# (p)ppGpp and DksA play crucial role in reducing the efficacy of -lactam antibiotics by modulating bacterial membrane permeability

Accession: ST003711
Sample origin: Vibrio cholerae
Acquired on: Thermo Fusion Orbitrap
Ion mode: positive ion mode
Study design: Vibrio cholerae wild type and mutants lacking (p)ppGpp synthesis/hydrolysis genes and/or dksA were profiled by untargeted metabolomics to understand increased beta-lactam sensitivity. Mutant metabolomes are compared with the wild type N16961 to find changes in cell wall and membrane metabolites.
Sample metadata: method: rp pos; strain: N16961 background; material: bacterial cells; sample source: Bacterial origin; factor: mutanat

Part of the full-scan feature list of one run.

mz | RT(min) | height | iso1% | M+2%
131.070 | 3.88 | 1.1e4 | - | -
153.054 | 3.88 | 5.2e3 | - | -
307.044 | 3.91 | 3.3e4 | - | -
99.044 | 3.91 | 9.9e3 | - | -
469.099 | 3.91 | 5.4e3 | - | -
180.102 | 3.91 | 4.9e3 | - | -
163.039 | 3.91 | 4.4e3 | - | -
113.023 | 3.91 | 3.9e3 | - | -
148.061 | 3.91 | 3.3e3 | - | -
387.122 | 3.94 | 2.0e4 | - | -
595.170 | 3.94 | 9.0e3 | - | -
176.985 | 3.94 | 4.8e3 | - | -
72.081 | 3.94 | 4.6e3 | - | -
117.055 | 3.94 | 3.4e3 | - | -
139.018 | 3.97 | 1.7e4 | - | -
880.190 | 3.97 | 1.6e4 | - | -
276.119 | 3.97 | 8.1e3 | - | -
189.123 | 3.97 | 8.0e3 | - | -
139.050 | 3.97 | 5.1e3 | - | -
463.146 | 4.00 | 1.3e4 | - | -
265.253 | 4.00 | 6.8e3 | - | -
421.322 | 4.00 | 6.6e3 | - | -
902.172 | 4.00 | 6.6e3 | - | -
332.280 | 4.00 | 6.0e3 | - | -
95.049 | 4.00 | 3.9e3 | - | -
118.943 | 4.00 | 3.8e3 | - | -
175.112 | 4.00 | 3.4e3 | - | -
605.676 | 4.03 | 2.3e4 | 62 | -
577.614 | 4.03 | 2.1e4 | - | -
141.091 | 4.03 | 1.3e4 | - | -
616.667 | 4.03 | 7.2e3 | - | -
205.012 | 4.03 | 5.2e3 | - | -
356.120 | 4.03 | 4.6e3 | - | -
201.112 | 4.03 | 4.6e3 | - | -
210.113 | 4.03 | 4.6e3 | - | -
469.106 | 4.06 | 2.4e4 | - | -
268.104 | 4.06 | 1.7e4 | - | -
316.187 | 4.06 | 1.7e4 | - | -
72.045 | 4.06 | 8.9e3 | - | -
247.210 | 4.06 | 6.0e3 | - | -
